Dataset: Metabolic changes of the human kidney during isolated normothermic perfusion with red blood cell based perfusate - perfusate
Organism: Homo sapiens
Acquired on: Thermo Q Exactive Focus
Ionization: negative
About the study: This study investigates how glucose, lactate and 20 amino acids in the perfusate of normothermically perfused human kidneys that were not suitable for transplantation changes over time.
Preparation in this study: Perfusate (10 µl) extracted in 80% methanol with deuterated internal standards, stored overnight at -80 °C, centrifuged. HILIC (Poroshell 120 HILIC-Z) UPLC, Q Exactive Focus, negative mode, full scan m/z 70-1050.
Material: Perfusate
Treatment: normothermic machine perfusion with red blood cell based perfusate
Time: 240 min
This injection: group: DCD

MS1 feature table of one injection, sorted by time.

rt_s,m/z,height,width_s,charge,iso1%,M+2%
89,313.164,4.6e4,13,-,-,-
89,449.312,4.5e4,3,-,-,-
89,201.022,4.3e4,12,-,-,-
89,565.519,3.8e4,3,-,-,-
89,359.083,3.7e4,2,-,-,-
89,213.964,3.6e4,18,-,-,-
89,117.919,3.5e4,8,-,-,-
89,389.093,3.2e4,5,-,-,-
89,380.032,1.3e5,3,-,-,-
89,318.228,1.3e5,3,-,-,-
89,126.905,9.2e4,14,-,-,-
89,353.342,7.7e4,5,-,-,-
89,243.035,5.1e4,4,-,-,-
89,156.012,3.8e4,70,-,-,-
89,224.027,2.6e5,16,-,-,-
89,301.238,2.6e5,3,1,21,-
89,337.236,1.9e5,2,-,-,-
89,298.046,1.5e5,17,-,-,-
89,317.054,1.5e5,2,3,66,-
89,511.473,1.3e5,2,-,-,-
89,226.181,9.6e4,5,-,-,-
89,155.071,7.4e4,5,-,-,-
89,201.067,7.2e4,3,-,-,-
89,373.062,7.0e4,8,-,-,-
89,421.281,7.0e4,2,-,-,-
89,355.157,6.4e4,3,-,-,-
89,131.061,6.4e4,8,-,-,-
89,431.032,5.6e4,2,-,-,-
89,395.389,5.0e4,6,-,-,-
89,521.082,4.7e4,5,-,-,-
89,270.088,4.5e4,8,-,-,-
90,300.025,2.4e5,3,-,-,-
90,447.064,2.3e5,5,1,40,22
90,301.022,1.5e5,3,-,-,-
90,349.352,1.5e5,2,-,-,-
90,341.269,1.2e5,5,-,-,-
90,389.076,1.2e5,4,-,-,-
90,420.418,1.1e5,2,-,-,-
90,397.332,1.0e5,4,-,-,-
90,509.604,9.9e4,1,-,-,-
90,315.382,9.3e4,2,-,-,-
90,232.992,9.2e4,17,-,-,-
90,188.986,8.8e4,17,-,-,-
90,239.202,7.4e4,2,-,-,-
90,270.399,6.8e4,2,-,-,-
90,433.012,6.8e4,3,-,-,-
90,239.023,6.6e4,6,-,-,-
90,439.379,5.7e4,4,-,-,-
90,150.002,4.7e4,9,-,-,-
90,267.054,4.2e4,16,-,-,-
90,150.009,3.9e4,6,-,-,-
90,201.113,3.5e4,4,-,-,-
90,271.228,2.7e5,2,-,-,-
90,508.743,2.5e5,1,-,-,-
90,173.082,1.5e5,2,-,-,-
90,301.006,1.5e5,3,-,-,-
90,315.057,1.4e5,6,-,-,-
90,313.238,1.4e5,2,-,-,-
90,302.984,1.2e5,2,-,-,-
90,538.642,1.2e5,2,-,-,-
90,387.097,1.1e5,4,-,-,-
90,225.186,1.1e5,2,-,-,-
90,226.007,1.1e5,5,-,-,-
90,183.139,1.1e5,2,-,-,-
90,375.024,1.0e5,4,-,-,-
90,221.154,1.0e5,2,-,-,-
90,312.379,9.3e4,1,-,-,-
90,369.300,8.3e4,2,-,-,-
90,215.165,8.3e4,1,-,-,-
90,211.134,8.2e4,9,-,-,-
90,250.343,8.0e4,2,-,-,-
90,195.139,7.1e4,3,-,-,-
90,411.347,7.1e4,2,-,-,-
90,287.221,6.9e4,2,-,-,-
90,377.003,6.7e4,2,-,-,-
90,197.154,6.7e4,1,-,-,-
90,178.880,6.5e4,9,-,-,-
90,271.118,6.5e4,4,-,-,-
90,357.013,6.2e4,4,-,-,-
90,358.992,5.8e4,3,-,-,-
90,383.316,5.7e4,1,-,-,-
90,237.149,4.8e4,2,-,-,-
90,159.066,4.7e4,4,-,-,-
90,211.097,4.6e4,5,-,-,-
90,435.347,4.4e4,1,-,-,-
90,441.358,4.3e4,2,-,-,-
90,269.212,2.7e5,2,-,-,-
90,311.222,2.6e5,2,-,-,-
90,299.259,2.6e5,2,-,-,-
90,445.332,2.5e5,2,1,37,-
90,238.343,2.5e5,2,-,-,-
90,248.080,2.4e5,2,-,-,-
90,537.415,2.2e5,2,1,37,-
90,447.348,2.0e5,2,-,-,-
90,465.358,1.9e5,2,1,28,-
90,169.087,1.8e5,6,-,-,-
90,453.176,1.6e5,2,-,-,-
90,299.370,1.6e5,2,-,-,-
90,143.071,1.5e5,5,-,-,-
90,447.133,1.5e5,2,-,-,-
90,222.315,1.3e5,2,-,-,-
90,493.389,1.3e5,1,-,-,-
90,449.364,1.2e5,2,-,-,-
90,425.363,1.2e5,2,-,-,-
90,495.405,1.2e5,2,-,-,-
90,573.452,1.2e5,1,-,-,-
90,463.342,1.2e5,2,-,-,-
90,187.134,1.2e5,2,-,-,-
90,517.389,1.2e5,2,-,-,-
90,236.106,1.1e5,1,-,-,-
90,519.405,1.1e5,1,-,-,-
90,439.343,1.1e5,1,-,-,-
90,575.467,1.1e5,2,-,-,-
90,213.149,1.0e5,2,-,-,-
90,169.123,9.9e4,2,-,-,-
90,295.227,9.8e4,2,-,-,-
90,591.462,9.6e4,2,-,-,-
90,491.374,9.1e4,1,-,-,-
90,511.400,9.0e4,2,-,-,-
90,185.118,8.3e4,7,-,-,-
90,454.180,8.3e4,2,-,-,-
90,244.137,8.3e4,2,-,-,-
90,437.326,8.1e4,1,-,-,-
90,255.630,7.8e4,2,-,-,-
90,343.212,7.2e4,2,-,-,-
90,433.331,7.2e4,1,-,-,-
90,577.482,7.2e4,1,-,-,-
90,201.149,6.9e4,2,-,-,-
90,208.106,6.6e4,8,-,-,-
90,167.107,6.6e4,3,-,-,-
90,254.622,6.5e4,2,-,-,-
90,429.301,6.4e4,2,-,-,-
90,221.082,6.1e4,2,-,-,-
90,567.463,5.9e4,1,-,-,-
90,183.102,5.9e4,3,-,-,-
90,327.217,5.8e4,1,-,-,-
90,555.154,5.6e4,15,-,-,-
90,421.332,5.6e4,2,-,-,-
90,173.118,5.4e4,7,-,-,-
90,117.056,5.3e4,24,-,-,-
90,182.046,5.2e4,14,-,-,-
90,455.183,5.2e4,2,-,-,-
90,325.200,5.2e4,1,-,-,-
90,172.098,5.1e4,3,-,-,-
90,133.992,4.6e4,11,-,-,-
90,229.144,4.5e4,3,-,-,-
90,257.175,4.3e4,3,-,-,-
91,168.050,4.9e4,13,-,-,-
92,99.006,1.5e5,16,-,-,-
92,247.892,4.1e4,3,-,-,-
92,171.831,3.5e4,2,-,-,-
92,189.861,3.5e4,2,-,-,-
92,216.880,1.3e5,4,-,-,-
92,218.876,7.1e4,3,-,-,-
92,167.057,5.9e4,16,-,-,-
92,219.875,3.3e4,2,-,-,-
92,162.913,3.2e4,3,-,-,-
92,137.024,3.0e4,10,-,-,-
93,113.097,1.5e5,4,-,-,-
93,370.060,9.2e4,15,-,-,-
93,185.082,6.2e4,17,-,-,-
93,364.055,5.2e4,14,-,-,-
93,158.061,3.6e4,5,-,-,-
93,454.052,3.3e4,4,-,-,-
93,395.390,3.3e4,14,-,-,-
93,167.020,1.8e5,11,-,-,-
93,172.040,1.3e5,12,-,-,-
93,288.075,1.1e5,15,-,-,-
93,75.009,9.1e4,9,-,-,-
93,308.060,7.3e4,17,-,-,-
93,227.041,6.4e4,15,-,-,-
93,213.124,5.7e4,6,-,-,-
93,243.036,5.5e4,5,-,-,-
93,306.014,5.3e4,10,-,-,-
93,123.012,5.1e4,5,-,-,-
93,227.059,4.7e4,6,-,-,-
93,177.128,4.0e4,3,-,-,-
93,186.973,3.4e4,14,-,-,-
93,185.045,3.2e4,12,-,-,-
93,226.066,3.0e4,6,-,-,-
94,143.008,3.0e4,5,-,-,-
94,116.043,3.0e4,10,-,-,-
94,150.056,1.3e5,14,-,-,-
94,138.019,1.2e5,27,-,-,-
94,183.015,9.8e4,9,-,-,-
94,117.019,4.3e4,18,-,-,-
94,438.138,4.1e4,3,-,-,-
94,181.917,3.2e4,12,-,-,-
94,181.036,3.0e4,6,-,-,-
94,227.005,1.5e5,20,-,-,-
94,239.033,7.2e4,13,-,-,-
94,149.001,6.6e4,9,-,-,-
94,160.914,3.5e4,16,-,-,-
94,191.046,3.3e4,9,-,-,-
94,213.113,3.2e4,12,-,-,-
94,122.033,3.0e4,20,-,-,-
94,315.181,2.8e4,11,-,-,-
95,103.040,1.7e5,19,-,-,-
95,242.007,5.4e4,14,-,-,-
95,148.906,4.5e4,9,-,-,-
